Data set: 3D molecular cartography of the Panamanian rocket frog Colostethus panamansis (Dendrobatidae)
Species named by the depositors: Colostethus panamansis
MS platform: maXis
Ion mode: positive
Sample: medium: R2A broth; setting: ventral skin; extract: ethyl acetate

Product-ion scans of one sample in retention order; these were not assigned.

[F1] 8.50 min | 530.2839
strong (>30%): 155.081 229.154
medium (5-30%): 120.080 127.086 136.067 144.122 155.108 183.152 215.140 220.974 230.156 263.139 266.725 275.159 284.140 302.147 314.680 315.778 320.115 364.232 364.397 416.075

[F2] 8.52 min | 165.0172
strong (>30%): 133.013 137.023 149.047 151.028 151.059
medium (5-30%): 148.972 148.997 152.956 154.979 163.074

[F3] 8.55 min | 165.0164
strong (>30%): 133.014 151.025 165.019
medium (5-30%): 125.969 136.937 138.057 152.955

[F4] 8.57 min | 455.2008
strong (>30%): 215.137
medium (5-30%): 102.056 167.081 213.086 216.133 223.067 229.044 241.085 257.000 261.119 335.088
weak (<5%): 150.989 166.083 182.090 196.085 197.137 205.034 292.144 348.225 409.199 450.137 451.903

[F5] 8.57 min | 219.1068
strong (>30%): 103.053 120.081 146.094
medium (5-30%): 113.034 119.088 121.084 129.054 130.091 131.050 136.050 147.093 158.061 174.093 176.987 183.908 184.957 191.058 191.130 200.198
weak (<5%): 118.061 132.067 217.112

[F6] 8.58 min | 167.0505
strong (>30%): 151.024
medium (5-30%): 116.983 133.013 134.013 139.121 148.989 149.043 153.016 157.084

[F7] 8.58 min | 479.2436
strong (>30%): 217.119 226.120 261.123 314.168
medium (5-30%): 136.932 181.144 198.127 209.087 217.079 219.112 262.131 296.164 303.251 325.700 335.086 337.910 378.130 379.126 432.197 434.208 436.253 477.191

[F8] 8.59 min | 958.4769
strong (>30%): 314.171 434.203
medium (5-30%): 155.042 198.122 217.110 226.115 315.173 323.161 408.267 435.214 436.259 440.932 463.071 524.296 531.267 594.970 616.339 617.239 629.827 644.349 645.344 958.484

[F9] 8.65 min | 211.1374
strong (>30%): 138.127 154.074 183.148
medium (5-30%): 112.027 114.095 127.088 153.066 155.070 155.155 166.123 184.154 193.127 194.115
weak (<5%): 97.040 106.039 109.932 110.063 115.092 125.106 126.081 145.945 165.073

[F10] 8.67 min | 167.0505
strong (>30%): 133.013 151.023
medium (5-30%): 103.055 114.992 124.085 138.987 149.030 152.023 153.022 157.997

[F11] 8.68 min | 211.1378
strong (>30%): 154.073 211.141
medium (5-30%): 110.096 114.091 137.071 138.127 153.066 155.079 155.155 183.149 202.964
weak (<5%): 114.059 126.083 139.127 153.044 154.051 165.080 166.124 167.123 183.009 184.139 194.118

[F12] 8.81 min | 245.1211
strong (>30%): 120.081 154.073
medium (5-30%): 153.066 155.077 172.113 217.135
weak (<5%): 98.063 103.054 105.068 112.027 121.082 131.050 137.071 148.075 170.095 173.116 218.136

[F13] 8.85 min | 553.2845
strong (>30%): 230.112
medium (5-30%): 116.072 206.092 209.085 213.087 214.116 227.101 229.153 231.117 245.140 246.123 251.019 257.104 273.107 287.187 324.188 343.186 359.255 367.088 396.000 422.200 496.257

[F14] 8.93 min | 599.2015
strong (>30%): 301.072 321.129
medium (5-30%): 317.052 319.241 322.137 323.057 323.141 324.061 341.064 371.066
weak (<5%): 214.122 225.156 240.097 257.145 279.092 290.060 323.180 323.230 412.078 422.671 525.819 556.129

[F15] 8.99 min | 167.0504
strong (>30%): 151.023
medium (5-30%): 98.061 133.013 134.014 149.053 149.964 150.042 152.022 156.998 167.053
weak (<5%): 95.049 114.999 119.051 131.031 132.989 138.979 139.123 153.000 153.024 153.881

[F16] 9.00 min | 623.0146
strong (>30%): 477.988 540.006 558.017
medium (5-30%): 289.943 331.952 333.948 351.959 353.953 393.971 413.977 415.971 455.987 475.995 541.007
weak (<5%): 125.992 274.931 287.943 290.931 291.938 411.983 457.981 478.985

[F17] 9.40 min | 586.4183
strong (>30%): 112.080 152.057 153.089 159.989 189.089 191.017 217.115 219.983 220.058 227.119 235.087 235.118 236.120 237.133 254.041 269.223 359.253 430.236 475.986 496.003 558.013 569.422

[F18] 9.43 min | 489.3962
strong (>30%): 444.352
medium (5-30%): 175.086 215.110 226.926 241.118 243.046 243.138 247.011 272.107 328.134 336.103 340.127 351.273 359.754 426.356 445.346 446.355 447.358
weak (<5%): 198.082 261.158 295.101 333.140

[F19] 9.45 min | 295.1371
strong (>30%): 120.081 222.126
medium (5-30%): 111.074 113.040 118.066 119.066 121.082 125.074 125.107 130.065 131.070 134.070 137.099 146.057 156.975 171.163 175.098 179.064 193.070 193.098 220.110 223.107

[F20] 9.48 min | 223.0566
strong (>30%): 118.078 122.063 141.024 152.075 180.134 188.974 191.003 198.988 207.032 208.034 208.209 209.014 212.998

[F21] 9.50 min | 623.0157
strong (>30%): 477.988 540.006 558.018
medium (5-30%): 289.944 290.927 331.951 351.960 353.958 393.971 413.977 415.973 455.987 457.986 475.994 478.990 541.011
weak (<5%): 274.935

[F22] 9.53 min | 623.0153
strong (>30%): 477.989 540.005 558.016
medium (5-30%): 289.940 331.956 351.959 393.968 413.976 415.971 455.987 475.992 478.987 541.012
weak (<5%): 353.955

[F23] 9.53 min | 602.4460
strong (>30%): 251.149 585.440
medium (5-30%): 119.075 156.075 197.077 215.060 223.161 233.134 252.106 252.155 266.184 287.171 308.126 343.924 344.258 354.233 371.137 386.199 447.071 461.389 536.261 599.305

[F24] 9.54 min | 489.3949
strong (>30%): 444.349
medium (5-30%): 140.069 149.129 176.120 319.911 369.282 426.339 445.351 446.349
weak (<5%): 132.070 177.046 260.094 283.128 284.974 294.174 311.957 337.168 346.167 351.270 355.016 368.300 471.375

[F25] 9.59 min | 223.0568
strong (>30%): 149.007 178.987 181.137 191.004 207.035 209.013
medium (5-30%): 122.958 147.013 165.022 206.883 210.017

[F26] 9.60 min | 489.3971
strong (>30%): 444.349 445.351
medium (5-30%): 135.084 243.137 369.290 426.337 446.349
weak (<5%): 98.093 133.030 147.060 150.952 162.040 173.102 184.887 214.985 226.126 231.118 386.131 387.246 388.992 390.985 447.349

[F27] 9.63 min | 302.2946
strong (>30%): 102.094 258.282 284.296
medium (5-30%): 106.088 123.116 125.102 147.079 154.999 161.093 187.025 196.090 207.057 212.944 233.012 240.270 267.010 279.169 283.062 284.236 285.299 286.260 286.307

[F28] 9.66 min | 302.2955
strong (>30%): 106.096 205.012 284.292
medium (5-30%): 131.106 133.099 165.090 169.088 188.054 189.172 200.063 203.969 220.147 223.019 225.039 231.054 249.150 263.076 263.903 270.233 281.173 285.001 286.085

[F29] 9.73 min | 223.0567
strong (>30%): 107.087 110.076 112.077 121.104 122.086 135.010 149.099 156.174 163.060 167.025 169.033 180.174 190.997 192.005 192.975 195.093 195.949 203.057 207.036 208.993 209.014 216.980

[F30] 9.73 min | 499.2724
strong (>30%): 165.094 226.175 266.172 267.173
medium (5-30%): 135.077 156.100 161.135 214.252 241.990 249.161 277.144 289.146 297.126 300.115 300.172 301.138 301.176 316.122 339.165 405.749 419.103 497.431
